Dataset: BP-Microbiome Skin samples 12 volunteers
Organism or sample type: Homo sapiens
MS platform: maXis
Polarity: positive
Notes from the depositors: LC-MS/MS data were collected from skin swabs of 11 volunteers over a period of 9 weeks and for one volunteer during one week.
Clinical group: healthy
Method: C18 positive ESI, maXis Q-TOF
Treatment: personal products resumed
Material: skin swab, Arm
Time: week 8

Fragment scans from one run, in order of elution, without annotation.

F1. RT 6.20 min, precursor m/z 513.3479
80.051: 33
99.061: 35
102.067: 35
135.120: 40
153.096: 30
173.094: 33
196.078: 36
217.140: 36
227.202: 59
293.208: 31
338.836: 33
368.705: 34
371.228: 32
373.092: 44
377.204: 34
493.308: 33
499.442: 36
513.350: 100

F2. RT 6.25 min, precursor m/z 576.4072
112.078: 31
122.102: 36
133.085: 51
160.123: 38
209.118: 31
227.199: 38
261.146: 34
298.167: 33
342.222: 37
360.215: 30
373.222: 31
391.216: 30
447.252: 44
481.886: 48
559.375: 40
573.159: 47
574.162: 34
576.416: 100

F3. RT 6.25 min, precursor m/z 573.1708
89.058: 26
92.039: 26
94.072: 32
133.089: 33
171.097: 27
199.105: 26
221.136: 25
227.198: 29
277.214: 31
295.143: 27
309.242: 28
335.179: 31
365.137: 36
511.100: 27
539.349: 26
557.397: 36
559.391: 26
573.168: 100

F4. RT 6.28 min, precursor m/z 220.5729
105.032: 48
105.061: 10
106.040: 22
121.063: 27
148.981: 29
160.987: 15
161.090: 24
161.118: 26
179.000: 25
187.030: 10
188.973: 9
193.142: 17
201.180: 25
209.062: 100
215.023: 31
215.190: 15
215.923: 10
218.065: 30

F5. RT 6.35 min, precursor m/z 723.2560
89.062: 17
133.085: 16
164.102: 16
184.103: 19
190.115: 15
265.026: 19
339.158: 16
365.137: 20
367.073: 16
381.110: 100
382.115: 28
383.112: 16
383.199: 15
387.298: 16
439.293: 16
595.121: 17
621.924: 16
676.277: 16

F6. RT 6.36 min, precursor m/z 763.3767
102.071: 15
109.103: 20
111.112: 15
121.101: 14
133.090: 16
146.094: 17
172.178: 18
190.115: 15
228.919: 19
321.143: 23
365.139: 27
393.226: 17
403.093: 16
421.231: 100
422.237: 20
423.242: 15
423.276: 15
455.100: 16

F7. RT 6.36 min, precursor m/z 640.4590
133.084: 86
136.069: 44
139.096: 47
144.080: 57
145.103: 69
163.070: 43
163.123: 51
187.120: 51
221.140: 59
228.165: 46
312.218: 100
334.405: 60
345.119: 44
365.133: 43
385.270: 46
387.208: 43
544.305: 45
623.430: 46

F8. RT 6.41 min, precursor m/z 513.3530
123.126: 42
129.079: 35
133.093: 50
141.094: 34
179.146: 34
183.179: 43
225.166: 38
227.201: 75
271.204: 36
281.214: 36
377.274: 32
424.786: 38
439.360: 35
495.342: 35
506.348: 34
511.337: 42
511.384: 40
513.355: 100

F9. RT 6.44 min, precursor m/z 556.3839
89.062: 32
95.087: 33
107.092: 32
113.097: 32
143.102: 55
177.114: 32
179.152: 30
187.150: 30
221.136: 30
299.256: 34
387.239: 32
454.320: 30
473.344: 100
474.344: 72
475.347: 43
536.325: 30
539.353: 31
541.360: 35

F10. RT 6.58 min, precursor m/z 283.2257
94.074: 39
95.083: 40
107.082: 35
109.101: 40
112.081: 43
123.113: 42
129.086: 47
131.068: 42
143.132: 42
163.116: 38
163.146: 36
197.146: 37
213.200: 53
219.206: 100
247.244: 50
265.165: 39
265.251: 34
266.153: 40

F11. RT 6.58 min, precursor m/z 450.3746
117.090: 67
126.055: 94
133.085: 100
140.080: 65
141.058: 56
151.076: 66
180.018: 64
205.116: 56
264.237: 65
325.343: 72
331.235: 56
353.232: 56
391.374: 95
391.774: 62
397.328: 64
403.760: 75
404.244: 56
413.295: 87

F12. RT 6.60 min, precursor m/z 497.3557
99.116: 39
115.078: 40
125.062: 42
161.101: 34
182.115: 43
221.157: 36
229.190: 38
235.203: 37
242.221: 33
246.151: 43
327.228: 33
343.212: 33
425.434: 35
441.320: 35
460.391: 34
486.322: 55
495.338: 73
497.362: 100

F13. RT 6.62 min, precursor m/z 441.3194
111.079: 31
121.101: 38
133.087: 41
141.072: 40
163.034: 30
177.114: 32
177.154: 33
199.122: 30
294.205: 30
363.312: 28
381.282: 58
408.326: 30
420.206: 32
424.131: 33
439.268: 34
439.310: 34
439.344: 42
441.318: 100

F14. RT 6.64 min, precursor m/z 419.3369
95.083: 99
123.111: 59
137.129: 56
154.931: 78
163.144: 57
164.122: 61
175.148: 60
189.161: 60
217.163: 80
237.161: 59
261.214: 57
262.130: 61
284.272: 77
299.263: 100
328.916: 73
333.235: 58
362.823: 57
405.227: 66

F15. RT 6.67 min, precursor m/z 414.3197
121.068: 89
165.025: 39
165.088: 80
187.144: 38
205.153: 40
209.116: 47
235.200: 39
257.325: 38
266.198: 38
271.156: 100
287.206: 38
291.236: 41
333.306: 39
342.163: 43
356.223: 41
397.297: 74
397.366: 41
398.299: 47

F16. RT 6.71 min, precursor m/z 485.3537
89.057: 100
97.102: 29
133.087: 80
165.097: 26
169.192: 28
183.111: 27
185.137: 26
189.165: 27
221.135: 42
257.242: 43
265.164: 37
283.261: 30
300.161: 26
313.753: 26
476.839: 79
477.840: 59
479.328: 28
485.350: 48

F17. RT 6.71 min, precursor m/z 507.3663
91.065: 48
102.069: 55
107.086: 84
133.084: 62
146.110: 49
188.100: 69
199.125: 50
199.158: 55
210.114: 52
232.843: 54
375.196: 51
414.763: 60
433.190: 64
451.206: 56
498.851: 100
499.355: 67
499.855: 48
501.363: 53

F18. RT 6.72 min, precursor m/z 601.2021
97.100: 9
101.058: 8
102.071: 11
117.049: 8
133.087: 12
157.912: 9
158.030: 10
168.109: 12
177.114: 14
189.085: 11
233.076: 14
388.998: 12
479.173: 11
480.163: 8
539.391: 9
583.438: 10
595.412: 9
601.204: 100

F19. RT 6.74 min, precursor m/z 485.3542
121.066: 40
122.070: 61
133.083: 100
177.114: 40
220.120: 46
223.169: 47
272.182: 52
333.253: 59
384.235: 67
407.331: 61
423.323: 40
424.325: 46
433.322: 42
465.376: 45
466.387: 56
467.383: 69
476.840: 67
485.352: 42

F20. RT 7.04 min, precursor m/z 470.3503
80.053: 26
89.059: 29
102.066: 40
117.087: 30
133.087: 100
177.111: 26
199.121: 46
243.151: 40
257.194: 21
309.186: 26
370.733: 30
371.234: 29
373.220: 20
451.359: 52
461.836: 80
462.330: 80
463.336: 27
468.387: 34

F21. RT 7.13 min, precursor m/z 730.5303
89.058: 17
133.084: 32
134.092: 5
162.127: 6
177.111: 6
243.153: 5
255.167: 5
255.230: 100
256.232: 27
271.171: 5
300.192: 5
311.293: 10
353.222: 6
362.736: 6
663.472: 6
664.473: 8
713.510: 15
730.531: 57

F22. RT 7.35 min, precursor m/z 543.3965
89.061: 40
102.066: 29
133.086: 100
155.093: 28
177.111: 62
189.044: 31
221.136: 38
232.128: 25
243.184: 27
283.261: 35
349.765: 25
413.238: 26
436.768: 26
461.270: 27
512.828: 26
535.387: 36
541.412: 27
543.397: 42

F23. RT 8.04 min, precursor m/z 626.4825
131.013: 17
131.072: 16
133.087: 17
171.136: 14
175.135: 14
177.109: 26
180.888: 14
199.119: 13
199.165: 14
247.168: 15
311.298: 15
397.133: 14
483.293: 15
609.487: 14
620.765: 14
623.418: 15
624.453: 14
626.487: 100

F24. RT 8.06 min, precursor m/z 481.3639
133.084: 17
177.127: 7
189.129: 8
204.192: 8
239.148: 11
268.985: 8
285.285: 12
321.242: 8
347.308: 9
419.309: 7
435.367: 13
436.364: 9
463.348: 8
463.395: 49
464.401: 14
465.367: 7
479.349: 23
481.364: 100

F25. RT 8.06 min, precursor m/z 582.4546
87.043: 30
89.058: 12
130.084: 11
131.068: 14
133.086: 23
148.107: 14
241.256: 14
255.224: 12
263.139: 13
327.218: 13
435.327: 13
544.449: 11
565.431: 18
565.470: 13
568.495: 21
579.418: 15
580.410: 13
582.459: 100

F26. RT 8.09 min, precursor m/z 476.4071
96.059: 57
105.074: 60
107.086: 67
109.102: 91
110.102: 58
121.100: 75
149.133: 74
159.115: 73
180.087: 65
185.113: 100
199.153: 56
201.166: 83
215.184: 58
255.199: 56
309.665: 62
423.366: 92
441.366: 71
459.367: 73

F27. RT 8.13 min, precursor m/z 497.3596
88.048: 20
97.063: 16
97.098: 16
133.087: 16
145.098: 17
200.865: 16
242.902: 18
307.221: 18
363.930: 18
366.094: 18
381.274: 92
382.281: 22
424.297: 17
477.502: 17
479.354: 20
480.390: 16
494.409: 23
497.355: 100

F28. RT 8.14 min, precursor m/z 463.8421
117.090: 92
173.158: 86
185.132: 64
197.079: 59
208.989: 65
214.153: 60
240.158: 67
254.181: 67
272.265: 56
273.188: 55
291.218: 56
295.229: 56
299.290: 60
349.278: 57
369.243: 57
449.381: 100
456.818: 69
462.273: 56

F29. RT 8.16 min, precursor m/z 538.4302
87.043: 100
99.081: 82
103.073: 77
104.079: 90
111.079: 79
141.053: 86
199.161: 73
213.096: 72
227.178: 80
227.217: 75
283.181: 77
349.275: 77
435.373: 83
436.404: 87
451.498: 75
481.385: 84
528.312: 73
535.853: 94

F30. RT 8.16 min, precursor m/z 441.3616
87.079: 76
107.090: 79
114.094: 97
117.089: 75
137.094: 97
140.078: 96
147.112: 78
157.101: 100
158.152: 75
161.093: 84
231.202: 79
241.118: 82
263.248: 75
288.137: 81
289.211: 84
379.308: 81
380.381: 85
407.363: 90
